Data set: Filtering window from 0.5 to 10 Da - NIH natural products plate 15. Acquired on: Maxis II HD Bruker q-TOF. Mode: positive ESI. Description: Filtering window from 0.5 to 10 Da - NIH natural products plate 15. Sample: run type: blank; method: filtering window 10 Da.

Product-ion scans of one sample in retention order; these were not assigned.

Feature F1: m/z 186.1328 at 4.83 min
163.1152 : 1.00; 145.1045 : 0.67; 127.0931 : 0.30; 141.9591 : 0.21; 163.0395 : 0.15;
164.1171 : 0.13; 186.1311 : 0.12; 159.9691 : 0.11; 181.1259 : 0.10; 97.9673 : 0.10;
99.0623 : 0.09; 146.1056 : 0.08; 113.9638 : 0.07; 167.9774 : 0.07; 75.0262 : 0.06;
165.1136 : 0.05; 107.0513 : 0.05; 147.0988 : 0.05; 128.0942 : 0.05; 61.0108 : 0.04;
163.9440 : 0.04; 181.0838 : 0.04; 101.0036 : 0.04; 84.9628 : 0.04; 79.0234 : 0.04;
93.0374 : 0.03; 112.9557 : 0.03; 102.9991 : 0.03

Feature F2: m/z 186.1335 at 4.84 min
163.1159 : 1.00; 145.1046 : 0.58; 141.9583 : 0.29; 127.0942 : 0.26; 181.1268 : 0.18;
186.1307 : 0.15; 159.9679 : 0.14; 164.1172 : 0.11; 79.0215 : 0.09; 61.0112 : 0.09;
167.9769 : 0.09; 97.9689 : 0.09; 163.0380 : 0.08; 75.0272 : 0.07; 128.0959 : 0.06;
165.1112 : 0.06; 84.9611 : 0.05; 117.0714 : 0.05; 162.9736 : 0.05; 129.0897 : 0.05;
113.9635 : 0.05; 146.1083 : 0.05; 180.9821 : 0.05; 89.0402 : 0.04; 77.0078 : 0.04;
112.9565 : 0.04; 107.0538 : 0.04; 99.0620 : 0.03

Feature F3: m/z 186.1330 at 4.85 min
163.1154 : 1.00; 145.1046 : 0.51; 127.0940 : 0.39; 141.9583 : 0.29; 186.1299 : 0.15;
159.9705 : 0.10; 181.1252 : 0.10; 163.0377 : 0.09; 164.1162 : 0.08; 113.9636 : 0.07;
165.1136 : 0.06; 75.0255 : 0.06; 61.0126 : 0.06; 167.9782 : 0.06; 97.9704 : 0.05;
180.9862 : 0.05; 79.0231 : 0.05; 89.0423 : 0.05; 128.0979 : 0.05; 146.1056 : 0.05;
162.9731 : 0.05; 93.0372 : 0.04; 99.0610 : 0.04; 121.0650 : 0.04; 147.1048 : 0.04;
159.0048 : 0.03; 83.0868 : 0.03; 148.9646 : 0.03

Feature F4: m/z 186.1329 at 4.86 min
163.1157 : 1.00; 145.1045 : 0.59; 127.0941 : 0.41; 141.9590 : 0.40; 181.1241 : 0.18;
186.1315 : 0.15; 146.1052 : 0.14; 159.9690 : 0.13; 163.0401 : 0.12; 164.1174 : 0.12;
167.9772 : 0.08; 113.9649 : 0.07; 84.9624 : 0.07; 75.0280 : 0.06; 99.0633 : 0.06;
89.0434 : 0.06; 143.0889 : 0.06; 72.9379 : 0.05; 149.9674 : 0.05; 128.0933 : 0.04;
93.0421 : 0.04; 61.0120 : 0.04; 97.9735 : 0.04; 79.0218 : 0.04; 162.9729 : 0.04;
142.9635 : 0.04; 167.0379 : 0.04; 103.0576 : 0.04

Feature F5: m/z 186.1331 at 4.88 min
163.1150 : 1.00; 145.1052 : 0.74; 127.0943 : 0.41; 141.9587 : 0.29; 159.9705 : 0.20;
186.1312 : 0.15; 163.0391 : 0.12; 79.0203 : 0.12; 181.1256 : 0.12; 146.1073 : 0.12;
164.1184 : 0.11; 128.0979 : 0.07; 61.0106 : 0.07; 99.0623 : 0.07; 113.9616 : 0.06;
167.9762 : 0.06; 75.0266 : 0.05; 147.1027 : 0.05; 101.0028 : 0.04; 165.1127 : 0.04;
149.9673 : 0.04; 84.9589 : 0.04; 97.9683 : 0.04; 163.9373 : 0.03; 144.9969 : 0.03;
93.0377 : 0.03; 163.1456 : 0.03; 89.0411 : 0.03

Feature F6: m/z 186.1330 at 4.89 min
163.1152 : 1.00; 145.1047 : 0.78; 127.0938 : 0.52; 141.9593 : 0.32; 164.1171 : 0.16;
159.9702 : 0.15; 163.0376 : 0.13; 181.1272 : 0.12; 75.0265 : 0.12; 186.1306 : 0.10;
89.0425 : 0.08; 61.0105 : 0.07; 146.1069 : 0.06; 167.9788 : 0.06; 149.9635 : 0.06;
128.0961 : 0.05; 79.0210 : 0.05; 113.9638 : 0.05; 97.9702 : 0.04; 93.0368 : 0.04;
72.9376 : 0.04; 99.0626 : 0.04; 165.1096 : 0.04; 164.0444 : 0.04; 103.0562 : 0.03;
181.0846 : 0.03; 107.0518 : 0.03; 143.0899 : 0.03

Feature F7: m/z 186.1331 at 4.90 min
163.1155 : 1.00; 145.1044 : 0.59; 127.0935 : 0.41; 141.9586 : 0.22; 186.1308 : 0.18;
164.1166 : 0.15; 181.1244 : 0.14; 159.9691 : 0.13; 113.9652 : 0.10; 163.0384 : 0.09;
146.1069 : 0.08; 75.0284 : 0.08; 97.9706 : 0.06; 61.0111 : 0.05; 79.0216 : 0.05;
99.0606 : 0.05; 93.0379 : 0.05; 128.0934 : 0.04; 163.9441 : 0.04; 167.9765 : 0.04;
84.9614 : 0.04; 72.9386 : 0.04; 149.9648 : 0.04; 162.9726 : 0.03; 167.1030 : 0.03;
83.0863 : 0.03; 159.0040 : 0.03; 89.0426 : 0.03

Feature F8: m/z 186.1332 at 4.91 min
163.1151 : 1.00; 145.1049 : 0.66; 127.0937 : 0.33; 141.9583 : 0.24; 186.1302 : 0.16;
159.9694 : 0.14; 181.1245 : 0.13; 164.1158 : 0.12; 75.0269 : 0.09; 163.0383 : 0.08;
146.1055 : 0.08; 113.9640 : 0.08; 99.0635 : 0.07; 61.0109 : 0.07; 167.9767 : 0.06;
128.0951 : 0.05; 84.9582 : 0.05; 79.0235 : 0.05; 149.9659 : 0.05; 114.9554 : 0.05;
165.1122 : 0.04; 162.9731 : 0.04; 147.1110 : 0.04; 121.0699 : 0.04; 93.0379 : 0.04;
112.9546 : 0.03; 107.0495 : 0.03; 102.9994 : 0.03

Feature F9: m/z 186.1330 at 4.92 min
163.1156 : 1.00; 145.1037 : 0.58; 127.0938 : 0.40; 141.9588 : 0.29; 186.1307 : 0.16;
159.9674 : 0.14; 146.1067 : 0.10; 163.0390 : 0.09; 164.1172 : 0.09; 181.1244 : 0.08;
113.9628 : 0.08; 75.0267 : 0.07; 99.0626 : 0.06; 79.0214 : 0.06; 147.1076 : 0.05;
97.9705 : 0.05; 128.0952 : 0.05; 162.9767 : 0.04; 131.9736 : 0.04; 165.1120 : 0.04;
84.9603 : 0.04; 89.0400 : 0.03; 107.0509 : 0.03; 140.9969 : 0.03; 112.9537 : 0.03;
165.0908 : 0.03; 142.9615 : 0.03; 143.0868 : 0.03

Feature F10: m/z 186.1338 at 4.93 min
163.1147 : 1.00; 145.1049 : 0.79; 127.0938 : 0.48; 141.9588 : 0.26; 164.1171 : 0.16;
159.9691 : 0.16; 186.1305 : 0.16; 99.0624 : 0.12; 75.0276 : 0.10; 146.1076 : 0.09;
181.1271 : 0.09; 79.0214 : 0.08; 97.9708 : 0.08; 135.0835 : 0.07; 61.0117 : 0.07;
163.0427 : 0.06; 163.9411 : 0.06; 128.0962 : 0.06; 162.9744 : 0.06; 89.0424 : 0.06;
113.9623 : 0.06; 143.0915 : 0.06; 101.0030 : 0.05; 165.1121 : 0.05; 84.9584 : 0.04;
93.0390 : 0.04; 159.0060 : 0.04; 149.9657 : 0.04

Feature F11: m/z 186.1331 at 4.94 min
163.1154 : 1.00; 145.1044 : 0.88; 127.0939 : 0.38; 141.9597 : 0.28; 164.1170 : 0.15;
75.0266 : 0.15; 186.1297 : 0.15; 181.1292 : 0.13; 146.1049 : 0.12; 163.0393 : 0.12;
159.9728 : 0.09; 161.0989 : 0.08; 97.9691 : 0.07; 89.0422 : 0.07; 61.0114 : 0.07;
113.9636 : 0.07; 79.0219 : 0.06; 128.0939 : 0.06; 165.1117 : 0.05; 151.0744 : 0.05;
167.9776 : 0.05; 184.1145 : 0.05; 148.9771 : 0.04; 107.0511 : 0.04; 163.0755 : 0.04;
72.9357 : 0.04; 162.9743 : 0.04; 160.0714 : 0.03

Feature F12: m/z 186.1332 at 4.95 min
163.1152 : 1.00; 145.1047 : 0.66; 127.0936 : 0.41; 141.9585 : 0.24; 186.1309 : 0.20;
164.1171 : 0.14; 159.9704 : 0.13; 163.0403 : 0.11; 61.0115 : 0.11; 181.1277 : 0.10;
161.1011 : 0.09; 75.0270 : 0.08; 99.0617 : 0.08; 146.1058 : 0.07; 143.0885 : 0.07;
79.0201 : 0.06; 97.9687 : 0.05; 93.0373 : 0.05; 107.0517 : 0.05; 167.9749 : 0.04;
165.1092 : 0.04; 184.1137 : 0.04; 113.9645 : 0.04; 128.1002 : 0.04; 148.9796 : 0.04;
89.0434 : 0.03; 159.0061 : 0.03; 72.9363 : 0.03

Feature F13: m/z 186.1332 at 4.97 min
163.1155 : 1.00; 145.1043 : 0.72; 127.0931 : 0.40; 141.9588 : 0.29; 186.1304 : 0.17;
181.1255 : 0.14; 161.0995 : 0.13; 146.1071 : 0.12; 164.1190 : 0.11; 75.0263 : 0.10;
89.0421 : 0.09; 159.9689 : 0.09; 163.0371 : 0.09; 143.0869 : 0.08; 167.9770 : 0.07;
79.0208 : 0.07; 128.0964 : 0.07; 97.9687 : 0.07; 113.9633 : 0.06; 184.1149 : 0.06;
149.9669 : 0.06; 162.9727 : 0.05; 107.0525 : 0.04; 99.0619 : 0.04; 93.0349 : 0.04;
135.0854 : 0.04; 165.1122 : 0.04; 61.0105 : 0.04

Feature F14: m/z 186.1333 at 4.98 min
163.1155 : 1.00; 145.1042 : 0.62; 127.0947 : 0.52; 141.9595 : 0.28; 161.1017 : 0.18;
186.1317 : 0.18; 159.9705 : 0.17; 164.1180 : 0.17; 143.0880 : 0.13; 181.1254 : 0.13;
99.0621 : 0.07; 167.9776 : 0.07; 163.0405 : 0.07; 146.1075 : 0.07; 79.0210 : 0.07;
61.0128 : 0.07; 75.0254 : 0.06; 128.0950 : 0.06; 113.9649 : 0.05; 165.1131 : 0.05;
89.0408 : 0.05; 93.0364 : 0.05; 77.0046 : 0.04; 103.0581 : 0.04; 162.9747 : 0.04;
72.9370 : 0.04; 130.9691 : 0.04; 121.0663 : 0.04

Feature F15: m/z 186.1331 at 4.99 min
163.1152 : 1.00; 145.1042 : 0.65; 127.0938 : 0.31; 141.9590 : 0.24; 186.1324 : 0.22;
161.0997 : 0.18; 164.1174 : 0.18; 143.0888 : 0.16; 181.1253 : 0.12; 146.1065 : 0.09;
159.9700 : 0.09; 75.0271 : 0.08; 79.0210 : 0.08; 163.0387 : 0.07; 61.0123 : 0.07;
128.0963 : 0.06; 167.9763 : 0.06; 113.9636 : 0.05; 93.0379 : 0.05; 99.0630 : 0.05;
184.1147 : 0.05; 162.1004 : 0.05; 165.1159 : 0.04; 107.0522 : 0.04; 95.0143 : 0.04;
145.9296 : 0.04; 181.0880 : 0.03; 97.9698 : 0.03

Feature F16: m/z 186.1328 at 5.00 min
163.1151 : 1.00; 145.1049 : 0.72; 127.0934 : 0.43; 141.9581 : 0.28; 161.0993 : 0.21;
164.1172 : 0.19; 143.0884 : 0.19; 163.0380 : 0.15; 159.9689 : 0.15; 186.1332 : 0.15;
184.1132 : 0.11; 181.1277 : 0.10; 75.0273 : 0.09; 146.1071 : 0.09; 167.9780 : 0.08;
113.9622 : 0.07; 165.1127 : 0.07; 61.0104 : 0.05; 89.0430 : 0.05; 81.0703 : 0.05;
131.9752 : 0.05; 99.0630 : 0.05; 128.0940 : 0.04; 95.0167 : 0.04; 79.0211 : 0.03;
162.9738 : 0.03; 97.9691 : 0.03; 163.9412 : 0.03

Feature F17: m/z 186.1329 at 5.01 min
163.1153 : 1.00; 145.1049 : 0.72; 127.0938 : 0.34; 161.1002 : 0.29; 141.9589 : 0.25;
143.0893 : 0.20; 163.0406 : 0.16; 186.1308 : 0.16; 164.1171 : 0.14; 181.1245 : 0.12;
159.9724 : 0.12; 146.1072 : 0.11; 184.1153 : 0.08; 81.0701 : 0.07; 128.0956 : 0.07;
99.0625 : 0.07; 97.9684 : 0.07; 61.0106 : 0.07; 79.0206 : 0.06; 165.1171 : 0.06;
162.0984 : 0.06; 75.0261 : 0.06; 113.9655 : 0.05; 147.1083 : 0.05; 167.9818 : 0.05;
95.0160 : 0.05; 115.0593 : 0.04; 145.9306 : 0.03

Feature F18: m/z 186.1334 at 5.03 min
163.1163 : 1.00; 145.1045 : 0.56; 127.0942 : 0.36; 141.9583 : 0.23; 143.0895 : 0.21;
161.0990 : 0.20; 181.1260 : 0.16; 159.9693 : 0.15; 186.1301 : 0.14; 164.1153 : 0.09;
146.1071 : 0.08; 184.1180 : 0.08; 163.0392 : 0.07; 97.9683 : 0.06; 61.0107 : 0.06;
128.0960 : 0.06; 79.0203 : 0.05; 165.1113 : 0.05; 75.0259 : 0.05; 167.9793 : 0.05;
139.9788 : 0.05; 89.0409 : 0.05; 149.9777 : 0.04; 163.9424 : 0.04; 162.9745 : 0.04;
99.0635 : 0.04; 93.0363 : 0.04; 113.9621 : 0.03

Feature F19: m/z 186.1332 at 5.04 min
163.1157 : 1.00; 145.1046 : 0.57; 127.0932 : 0.35; 141.9597 : 0.26; 143.0901 : 0.19;
161.0999 : 0.18; 164.1167 : 0.16; 181.1257 : 0.15; 186.1315 : 0.13; 146.1061 : 0.13;
159.9690 : 0.12; 75.0263 : 0.10; 184.1157 : 0.09; 79.0232 : 0.07; 99.0625 : 0.07;
163.0400 : 0.07; 113.9629 : 0.07; 97.9685 : 0.07; 61.0112 : 0.06; 107.0533 : 0.05;
167.9782 : 0.04; 77.0063 : 0.04; 84.9596 : 0.04; 165.1143 : 0.04; 128.0967 : 0.04;
89.0431 : 0.04; 162.1032 : 0.04; 93.0352 : 0.03

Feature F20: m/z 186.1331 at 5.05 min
163.1153 : 1.00; 145.1045 : 0.57; 127.0943 : 0.40; 141.9588 : 0.22; 161.1009 : 0.21;
186.1321 : 0.21; 164.1170 : 0.17; 143.0896 : 0.15; 75.0256 : 0.14; 159.9700 : 0.10;
184.1157 : 0.10; 163.0400 : 0.10; 146.1072 : 0.09; 181.1279 : 0.09; 61.0124 : 0.08;
113.9616 : 0.07; 79.0206 : 0.06; 128.0937 : 0.06; 81.0709 : 0.06; 165.1138 : 0.06;
97.9688 : 0.06; 121.0675 : 0.05; 115.0585 : 0.05; 107.0512 : 0.05; 77.0058 : 0.04;
99.0648 : 0.04; 102.9995 : 0.04; 167.9774 : 0.04

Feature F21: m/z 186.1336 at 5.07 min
163.1156 : 1.00; 145.1040 : 0.64; 127.0940 : 0.38; 161.0994 : 0.23; 141.9595 : 0.22;
181.1255 : 0.15; 186.1302 : 0.14; 143.0893 : 0.14; 159.9690 : 0.13; 164.1165 : 0.12;
184.1142 : 0.11; 75.0262 : 0.09; 97.9691 : 0.08; 163.0399 : 0.08; 77.0047 : 0.06;
61.0112 : 0.06; 89.0418 : 0.05; 95.0156 : 0.05; 81.0690 : 0.05; 146.1055 : 0.05;
165.1156 : 0.05; 180.9849 : 0.05; 113.9614 : 0.05; 128.0925 : 0.04; 167.9764 : 0.04;
72.9364 : 0.04; 93.0364 : 0.04; 99.0639 : 0.03

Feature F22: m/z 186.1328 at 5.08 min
163.1153 : 1.00; 145.1045 : 0.55; 127.0931 : 0.44; 141.9592 : 0.24; 143.0886 : 0.19;
161.0998 : 0.18; 181.1272 : 0.14; 164.1166 : 0.13; 186.1314 : 0.13; 75.0261 : 0.12;
184.1135 : 0.09; 163.0391 : 0.09; 159.9682 : 0.08; 99.0645 : 0.08; 128.0950 : 0.06;
97.9690 : 0.06; 146.1055 : 0.06; 77.0054 : 0.06; 147.1006 : 0.06; 79.0206 : 0.05;
167.9766 : 0.04; 61.0108 : 0.04; 113.9645 : 0.04; 162.0984 : 0.04; 72.9371 : 0.04;
121.0672 : 0.04; 89.0422 : 0.03; 165.1144 : 0.03

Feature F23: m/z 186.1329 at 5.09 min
163.1142 : 1.00; 145.1045 : 0.80; 127.0939 : 0.40; 141.9589 : 0.28; 143.0887 : 0.21;
161.0988 : 0.20; 186.1306 : 0.17; 164.1161 : 0.17; 181.1253 : 0.13; 75.0269 : 0.13;
61.0101 : 0.10; 146.1061 : 0.10; 159.9685 : 0.09; 163.0378 : 0.09; 184.1150 : 0.08;
107.0516 : 0.08; 77.0070 : 0.08; 89.0405 : 0.08; 113.9641 : 0.07; 128.0957 : 0.07;
99.0617 : 0.06; 165.1149 : 0.06; 147.1042 : 0.05; 79.0222 : 0.05; 81.0708 : 0.05;
97.0478 : 0.04; 97.9700 : 0.04; 149.9665 : 0.04

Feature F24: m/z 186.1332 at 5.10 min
163.1145 : 1.00; 145.1046 : 0.80; 127.0937 : 0.38; 141.9587 : 0.26; 161.0994 : 0.20;
143.0890 : 0.19; 186.1306 : 0.19; 159.9691 : 0.17; 164.1163 : 0.15; 184.1161 : 0.15;
181.1261 : 0.13; 146.1081 : 0.11; 75.0269 : 0.10; 163.0410 : 0.10; 167.9789 : 0.07;
61.0115 : 0.07; 97.9682 : 0.06; 79.0201 : 0.06; 99.0628 : 0.05; 89.0415 : 0.05;
128.0979 : 0.04; 165.1118 : 0.04; 72.9381 : 0.04; 113.9624 : 0.04; 95.0161 : 0.04;
144.0893 : 0.04; 81.0707 : 0.04; 147.1041 : 0.04

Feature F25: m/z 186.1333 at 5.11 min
163.1156 : 1.00; 145.1051 : 0.62; 127.0941 : 0.40; 161.0988 : 0.28; 141.9591 : 0.21;
186.1304 : 0.19; 143.0873 : 0.17; 159.9698 : 0.17; 164.1174 : 0.14; 184.1153 : 0.11;
79.0218 : 0.10; 75.0278 : 0.09; 181.1253 : 0.09; 61.0117 : 0.09; 146.1062 : 0.09;
97.9687 : 0.08; 99.0615 : 0.07; 163.0379 : 0.07; 81.0698 : 0.06; 113.9622 : 0.05;
93.0372 : 0.05; 95.0177 : 0.05; 167.9780 : 0.04; 84.9591 : 0.04; 107.0513 : 0.04;
128.0937 : 0.04; 149.9675 : 0.04; 77.0057 : 0.04

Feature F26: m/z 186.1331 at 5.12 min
163.1150 : 1.00; 145.1045 : 0.79; 127.0947 : 0.43; 161.0990 : 0.27; 141.9578 : 0.23;
186.1322 : 0.19; 143.0893 : 0.15; 159.9688 : 0.15; 164.1179 : 0.13; 181.1252 : 0.11;
61.0126 : 0.10; 146.1089 : 0.09; 184.1157 : 0.09; 163.0396 : 0.08; 75.0270 : 0.08;
97.9691 : 0.08; 167.9773 : 0.07; 113.9644 : 0.05; 128.0969 : 0.05; 147.1007 : 0.05;
162.9759 : 0.05; 99.0631 : 0.05; 77.0073 : 0.05; 107.0511 : 0.04; 165.1134 : 0.04;
162.1021 : 0.04; 145.9299 : 0.04; 95.0146 : 0.04

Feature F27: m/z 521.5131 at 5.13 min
498.4909 : 1.00; 507.5028 : 0.63; 480.4813 : 0.63; 95.0103 : 0.47; 79.0215 : 0.23;
451.4847 : 0.17; 395.4783 : 0.17; 442.4877 : 0.16; 152.9503 : 0.16; 395.9922 : 0.15;
499.0002 : 0.14; 188.9833 : 0.13; 338.9502 : 0.13; 499.1466 : 0.13; 340.9955 : 0.13;
287.9168 : 0.12; 499.4931 : 0.12; 367.0760 : 0.11; 169.9818 : 0.11; 220.0247 : 0.11;
386.8897 : 0.10; 125.1045 : 0.10; 426.8871 : 0.10; 166.9117 : 0.10; 446.0901 : 0.10;
325.0675 : 0.10; 381.8466 : 0.10; 421.2383 : 0.10

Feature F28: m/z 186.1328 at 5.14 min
163.1145 : 1.00; 145.1043 : 0.79; 127.0934 : 0.50; 161.1006 : 0.30; 141.9585 : 0.26;
186.1323 : 0.20; 143.0883 : 0.19; 164.1172 : 0.15; 181.1250 : 0.14; 75.0273 : 0.12;
77.0091 : 0.12; 159.9688 : 0.10; 184.1151 : 0.10; 163.0402 : 0.10; 165.1148 : 0.08;
167.9781 : 0.08; 79.0219 : 0.08; 113.9659 : 0.06; 81.0692 : 0.06; 146.1037 : 0.06;
89.0417 : 0.06; 61.0118 : 0.05; 99.0650 : 0.05; 115.0564 : 0.05; 144.0967 : 0.05;
128.0975 : 0.05; 97.9678 : 0.04; 101.0014 : 0.04

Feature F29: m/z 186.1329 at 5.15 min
163.1152 : 1.00; 145.1048 : 0.76; 127.0936 : 0.37; 141.9583 : 0.23; 161.1008 : 0.18;
143.0894 : 0.18; 186.1308 : 0.16; 164.1174 : 0.14; 181.1246 : 0.12; 184.1145 : 0.10;
146.1055 : 0.08; 61.0117 : 0.08; 159.9683 : 0.07; 75.0273 : 0.07; 77.0058 : 0.06;
99.0639 : 0.06; 165.1103 : 0.06; 163.0371 : 0.05; 113.9637 : 0.05; 128.0957 : 0.05;
167.9770 : 0.05; 97.9701 : 0.05; 162.9733 : 0.05; 93.0368 : 0.05; 95.0146 : 0.04;
147.1175 : 0.04; 163.9371 : 0.04; 162.1016 : 0.04

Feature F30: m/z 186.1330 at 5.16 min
163.1149 : 1.00; 145.1046 : 0.63; 127.0943 : 0.43; 141.9581 : 0.28; 161.0997 : 0.27;
186.1319 : 0.19; 143.0889 : 0.16; 164.1171 : 0.13; 181.1265 : 0.13; 159.9696 : 0.11;
75.0267 : 0.11; 146.1059 : 0.09; 79.0211 : 0.08; 163.0409 : 0.08; 97.9686 : 0.07;
89.0426 : 0.05; 113.9638 : 0.05; 165.1148 : 0.05; 162.9745 : 0.05; 107.0528 : 0.05;
77.0054 : 0.05; 72.9373 : 0.05; 128.0969 : 0.04; 148.9747 : 0.04; 61.0088 : 0.03;
184.1151 : 0.03; 99.0611 : 0.03; 84.9606 : 0.03
